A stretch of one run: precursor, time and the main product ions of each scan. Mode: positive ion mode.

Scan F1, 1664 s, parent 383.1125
MAJOR, 20-100%: 57.0680	59.0639	69.0435	71.0828	79.0501	80.0252	83.0849	85.0646	101.0584	111.0804	117.0902	121.0959	123.0433	123.0716	127.0922	139.0388	153.1255	157.0769	161.1342	169.1200	175.1063	179.0553	184.0725	193.1547	210.0724	237.1073	254.8741	255.1328	284.8928	295.1484	298.9753	307.2154	323.1009	367.1749	367.3373	368.3406.

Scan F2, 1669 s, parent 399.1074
MAJOR, 20-100%: 89.0626	129.0172	154.0033	196.0921	208.9050	245.1540	283.2583	311.2977	319.1903. MINOR, 0-20%: 57.0706	123.0993	126.1047	140.0874	151.1466	165.1243	187.1462	194.1152	207.0977	238.1120	249.8548	254.8681	265.0160	280.1139	283.1060	293.1175	295.8735	304.8746	307.2145	314.9042	321.8804	323.2288	336.0851	340.2541	378.2818	382.1728	383.2683.

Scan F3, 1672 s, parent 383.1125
MAJOR, 20-100%: 69.0690	71.0827	80.9444	85.0692	105.0381	107.0871	109.0987	130.1565	139.0752	143.0885	147.1176	150.9994	159.1149	167.0636	173.1234	177.0920	181.0766	181.1629	195.0972	200.0122	215.8198	223.0904	225.9724	247.1814	253.1211	253.8909	254.8272	256.8857	282.9421	284.8854	292.0957	307.2155	312.2169	324.3294	348.2604	350.2632.

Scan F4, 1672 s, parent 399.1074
MAJOR, 20-100%: 57.0315	57.0656	89.0560	97.0634	103.0768	109.0580	118.0571	123.0426	123.0814	135.0240	139.0022	162.0790	224.0886	245.1576	254.8818	277.0375	283.2603	311.0186	311.2939	319.1839	339.2415	360.2252	381.1835. MINOR, 0-20%: 59.0494	69.0741	82.0706	85.1041	100.0835	106.0558	164.0411	242.1078	270.0797	295.1925	301.1374	347.2516	365.3284.

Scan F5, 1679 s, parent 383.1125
MAJOR, 20-100%: 59.0615	71.0919	74.0958	81.0684	85.0606	88.1075	89.0662	97.1003	105.0723	109.1036	110.0526	113.0563	113.0720	115.0772	123.0807	139.0719	149.0537	157.0942	179.0794	197.1132	199.0003	207.2068	213.1558	227.1209	236.1226	251.1017	270.9113	276.9154	280.1421	323.1411	323.8337	331.1922	339.2068	365.1427	368.2070	383.1084.

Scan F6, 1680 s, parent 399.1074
MAJOR, 20-100%: 59.0570	96.0965	97.0989	133.0926	137.0595	139.0016	151.0714	194.0192	199.1404	230.8951	283.2623	299.1457	311.2924	319.1965	383.2652. MINOR, 0-20%: 67.0518	91.0374	121.0899	135.0244	136.0305	183.9638	205.1109	225.0476	225.1077	228.0516	232.9223	287.0817	292.8907	295.8152	301.2039	304.9732	307.2148	312.2982	320.1923	329.1636	339.1444.

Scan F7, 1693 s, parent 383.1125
MAJOR, 20-100%: 59.0600	60.0557	69.0735	83.0839	89.0589	93.0420	94.0621	95.0846	97.0552	109.0959	123.0545	123.0881	123.1165	135.1099	137.1748	140.0643	154.0808	161.1250	167.0932	177.1618	197.0832	221.8777	225.0174	235.1305	239.1466	267.1212	303.2053	306.8940	309.9037	328.2099	334.1010	336.1430	339.1859	339.2352	349.8260	367.2461.

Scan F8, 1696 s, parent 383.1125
MAJOR, 20-100%: 59.0527	71.0818	75.0432	82.0684	87.0612	95.0468	95.0833	97.0667	121.1019	123.0371	151.1541	163.1432	177.1104	179.0998	184.0677	187.0953	189.1290	193.1080	209.1071	228.0634	234.0572	241.0817	242.0394	247.2450	254.8701	267.1613	270.0291	288.8598	305.1709	309.9361	323.1690	324.3294	326.2976	327.1293	344.1963	367.3528.

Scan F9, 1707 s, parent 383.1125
MAJOR, 20-100%: 59.0493	60.0483	69.0690	71.0842	72.0889	80.0226	81.0665	84.9592	91.0508	98.0559	99.0730	107.0853	109.0670	109.0982	117.0895	135.0921	139.0330	161.1360	169.0757	171.0597	199.0927	211.0955	213.0431	222.9110	251.0582	264.9382	267.1184	267.1948	307.0692	315.2235	324.3288	325.1268	325.2421	330.8841	339.1953	367.3475.

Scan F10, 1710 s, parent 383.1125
MAJOR, 20-100%: 59.0490	71.0884	81.0687	81.0875	89.0520	95.0842	95.1099	97.0643	109.0639	109.0974	122.0591	123.0801	123.1106	135.1187	137.1274	146.9649	190.0012	221.0883	248.1290	253.1387	259.1600	259.1913	260.1050	261.8634	267.1167	300.8653	307.8257	308.8503	323.2156	324.3201	325.2032	327.1509	327.2157	339.1981	345.1495	367.3284.

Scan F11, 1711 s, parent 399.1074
MAJOR, 20-100%: 59.0625	71.0915	72.0078	74.0972	82.0756	85.0274	89.0579	95.0829	97.0715	111.0810	119.0518	123.0556	123.1096	133.0932	135.0173	138.0920	139.1217	161.0517	181.0961	191.0665	210.8813	223.1519	240.0929	245.1658	266.0737	276.9012	281.0805	283.2645	311.2903	312.2970	319.1875	323.2185	327.1988	348.6601	357.2486	383.2828.

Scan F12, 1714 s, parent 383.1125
MAJOR, 20-100%: 81.0683	83.0807	95.0856	99.1116	105.0279	109.0728	109.1017	111.0415	121.1008	123.0734	125.0945	127.0738	137.0947	140.0716	164.8591	185.0059	185.1265	199.9313	214.1234	219.2122	235.1713	235.1942	236.8491	241.2256	267.1111	272.8968	275.0079	279.7880	291.0734	297.1392	302.0961	309.8344	318.9490	323.1531	325.1013	368.2858.

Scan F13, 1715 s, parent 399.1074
MAJOR, 20-100%: 83.0897	83.1055	97.0988	109.0987	113.0634	125.0957	133.0905	135.0202	147.1216	171.1138	175.1526	181.0161	181.1579	182.0423	215.1018	217.7995	245.1594	279.1133	283.2569	287.1572	297.1923	311.3111	318.8703	319.1800	320.1900	321.7915	323.2106	325.2261	335.2086	339.2036	340.8339	349.1933	352.2453	371.2889	378.2945	383.3220.

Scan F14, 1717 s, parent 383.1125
MAJOR, 20-100%: 57.0699	59.0556	71.0847	81.0661	83.0828	95.0576	95.0899	97.1047	99.0457	99.0825	104.0003	109.1026	111.0737	111.0920	121.0993	123.0772	131.0910	141.0922	159.1203	161.1309	163.1540	164.8761	178.1613	179.1796	193.1119	225.1030	237.1032	238.9216	247.2369	259.1974	280.1756	291.1813	292.8273	311.1799	324.3248	325.1553.

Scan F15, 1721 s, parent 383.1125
MAJOR, 20-100%: 59.0513	71.0846	74.0954	83.0873	95.0849	99.1116	107.1038	109.0962	113.0649	120.9715	121.1055	135.0406	137.0610	147.1088	150.1267	166.9956	193.0613	198.0303	217.0517	255.0271	256.1757	257.2393	267.1099	280.8029	284.8246	288.9377	298.7929	311.2957	312.1769	312.8079	323.1441	323.1850	338.1883	339.1904	367.3245	376.7606.

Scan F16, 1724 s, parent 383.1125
MAJOR, 20-100%: 57.0357	71.0839	85.0970	93.0273	95.0829	97.0636	109.1014	112.0271	113.0742	117.0534	123.0737	125.0925	126.0551	135.1221	160.1182	161.1284	165.0465	179.0597	205.1509	213.0845	215.0161	218.9408	251.2125	253.1542	260.8558	267.1233	267.1505	275.1553	281.0690	281.1375	301.2156	307.2027	324.3228	325.1152	343.1906	367.0794.

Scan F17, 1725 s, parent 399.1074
MAJOR, 20-100%: 64.9759	85.0269	99.0836	109.0572	113.0766	117.0181	133.0885	135.0246	140.0677	149.0687	158.9018	198.1095	198.9048	235.0910	236.0255	264.8666	265.9542	283.2690	295.1800	297.1169	300.0657	304.1555	307.2216	310.2630	311.2916	319.1910	320.1909	321.1568	323.2245	337.8394	343.0228	356.1338	368.2397	378.2948	383.2666	384.0202.

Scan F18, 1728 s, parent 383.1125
MAJOR, 20-100%: 59.0542	71.0845	81.0745	85.0980	96.0913	109.0692	111.1134	123.0807	123.1129	127.0355	139.0640	156.8915	165.0532	171.1018	175.1461	187.1047	191.1383	210.1184	217.1964	218.1536	227.9884	256.8253	279.1768	285.1377	289.9145	293.0755	296.8841	305.7720	307.2057	311.2138	316.8020	323.1755	324.3206	325.1485	325.2328	366.1892.

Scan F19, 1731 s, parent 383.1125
MAJOR, 20-100%: 59.0500	71.0854	81.0635	83.0719	85.0976	89.0568	93.0673	95.0834	97.0646	107.0789	123.0375	123.0815	133.0748	139.0316	153.0439	173.1369	175.0987	181.0783	193.0046	197.1245	217.0411	223.0521	223.0930	235.8733	239.0668	241.1324	249.1166	255.1183	265.1009	280.9030	303.1765	305.0604	306.8747	327.1326	347.0228	365.1504.

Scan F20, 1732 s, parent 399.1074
MAJOR, 20-100%: 55.0537	57.0693	59.0594	81.0311	81.0698	83.0840	85.0271	89.0583	96.9927	97.0671	99.0819	123.0823	135.0256	151.1488	172.9789	189.1577	225.2207	279.1969	281.1964	283.2646	298.9268	303.2005	304.3463	307.2116	311.2864	319.0862	319.1994	320.1997	323.2177	341.2734	342.2688	359.1868	378.7880	381.2946	383.2761	383.3314.

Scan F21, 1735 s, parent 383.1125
MAJOR, 20-100%: 59.0512	67.0495	69.0687	81.0676	83.0857	89.0417	109.1001	110.0969	112.0819	117.0909	118.0858	125.0977	144.0627	183.0302	211.0851	213.1551	221.0537	225.1124	239.0907	248.2467	256.9207	267.1085	273.1091	278.0771	279.9144	281.0335	281.1420	291.2172	295.1269	305.9934	309.1902	325.2234	327.1413	339.1882	347.7758	358.8607.

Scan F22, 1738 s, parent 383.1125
MAJOR, 20-100%: 59.0491	71.0810	81.0702	86.0991	95.0924	109.0939	117.0857	123.1146	133.0977	151.1420	164.9193	179.0701	197.1020	199.1133	201.0501	209.0348	209.1229	210.0849	211.0639	213.0598	213.9073	221.1322	223.1250	226.9035	239.0787	249.1509	252.0560	265.1023	291.1208	302.8468	306.1639	311.1839	323.1229	326.2411	365.2030	367.3315.

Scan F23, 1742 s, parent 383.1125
MAJOR, 20-100%: 59.0600	81.0652	89.0574	95.0812	96.9193	97.0641	109.0631	109.1043	114.1031	115.0709	121.0918	125.0907	127.0750	135.1169	138.0007	141.0882	146.9710	151.0682	169.8967	173.1329	177.0324	194.9046	208.0342	218.0979	218.8783	249.1083	255.1220	265.1364	296.1235	309.2936	323.1773	324.3154	325.2320	337.1454	337.2012	369.3579.

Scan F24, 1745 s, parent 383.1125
MAJOR, 20-100%: 57.0690	59.0504	60.0449	69.0722	74.0949	97.1010	105.0348	107.0851	108.0403	113.0558	116.9543	157.1046	162.0634	181.1197	200.8765	217.1873	221.1674	226.8766	248.0997	250.0803	254.0365	255.1069	266.1091	267.1115	267.1457	268.9158	269.1266	279.1218	281.1430	295.1289	296.8804	302.9775	307.0980	315.9599	327.1392	341.2797.

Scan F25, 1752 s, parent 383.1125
MAJOR, 20-100%: 59.0481	61.0122	69.0663	83.0842	95.0900	98.9808	102.0884	107.0838	119.0851	135.1091	137.0587	137.1292	151.1408	184.0658	185.9029	197.1108	207.0565	209.0225	221.0740	227.0063	227.1719	229.0143	237.1182	249.1019	251.1788	255.1145	263.8032	303.2015	304.0884	324.3212	325.1759	339.1953	341.2934	343.1847	367.3391	369.0835.

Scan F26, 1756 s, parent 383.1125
MAJOR, 20-100%: 55.0513	57.0720	83.0844	95.0851	96.0915	109.1041	112.1163	124.1272	127.0960	129.0636	130.1586	131.0618	135.1097	137.1308	140.0686	173.1331	183.0500	184.0643	188.0733	211.0668	217.1906	219.0786	229.8499	242.0121	257.1434	257.2175	267.1040	289.9768	303.2187	323.1872	324.3242	330.2072	337.2104	364.7734	365.1773	367.2717.

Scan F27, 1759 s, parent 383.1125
MAJOR, 20-100%: 57.0325	59.0590	67.0554	69.0681	83.0860	84.0827	89.0570	95.0816	107.0856	109.1064	117.0870	121.0221	123.0817	139.0720	142.0504	150.0562	175.1364	193.1859	195.1014	242.8787	254.1097	265.8842	269.1444	279.1496	300.0987	306.8653	307.0219	307.2094	321.1557	324.3148	325.2019	325.2341	328.1407	329.2644	357.3291	367.3340.

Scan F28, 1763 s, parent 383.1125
MAJOR, 20-100%: 58.0668	59.0501	74.0946	83.0863	85.0585	89.0579	95.0936	97.0619	99.0786	101.0703	118.0688	125.0027	129.0874	157.0944	164.0988	184.0752	197.0683	233.1557	247.2367	265.8704	272.1217	279.8364	281.1346	283.0895	283.1352	290.8971	324.0998	324.9338	327.1291	328.1452	340.8246	343.1314	343.2234	347.1646	351.2025	365.2084.

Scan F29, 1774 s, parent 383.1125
MAJOR, 20-100%: 57.0693	59.0503	61.0109	69.0750	70.0786	79.0511	81.0675	93.0340	95.0877	97.0604	99.0416	111.0764	123.0737	149.0864	159.1118	160.9515	169.0578	171.0925	179.0635	197.0464	220.8743	234.8437	236.1307	241.0901	241.1857	277.1714	279.1830	283.2488	285.2694	293.8101	293.9064	307.0685	323.2086	327.0890	327.1483	365.2235.

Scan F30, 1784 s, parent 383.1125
MAJOR, 20-100%: 59.0525	95.0805	103.1272	115.0769	117.0916	123.0417	123.0833	126.1209	135.0503	149.1441	155.0705	169.0124	177.0986	180.0516	180.9212	194.1966	242.9233	243.1114	246.0701	252.1030	255.8879	259.1570	269.1315	283.0487	285.1796	291.0728	309.0608	311.1815	313.2050	325.1702	326.0828	338.3772	339.2489	354.9387	366.8327	367.3364.

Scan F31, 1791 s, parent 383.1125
MAJOR, 20-100%: 57.0344	57.0707	69.0656	71.0827	81.0656	83.0825	93.0664	95.0848	98.9772	109.0627	109.0941	111.1174	129.9691	149.0553	160.1082	160.8922	166.0473	181.0768	184.0694	187.0959	192.0730	206.9683	215.1857	223.1076	270.1449	280.8269	294.8698	297.1643	311.1776	325.2196	325.3173	337.1983	338.8091	339.2473	351.2090	365.1968.

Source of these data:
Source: Homo sapiens
Instrument: 6520 Quadrupole Time-of-Flight LC/MS
Preparation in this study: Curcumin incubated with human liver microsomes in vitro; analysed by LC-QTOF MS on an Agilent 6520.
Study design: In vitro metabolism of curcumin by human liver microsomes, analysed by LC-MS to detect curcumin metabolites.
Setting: in vitro incubation
Material: human liver microsomes
Treatment: curcumin
Study: curcumin metabolite by human liver microsomes in vitro
Accession: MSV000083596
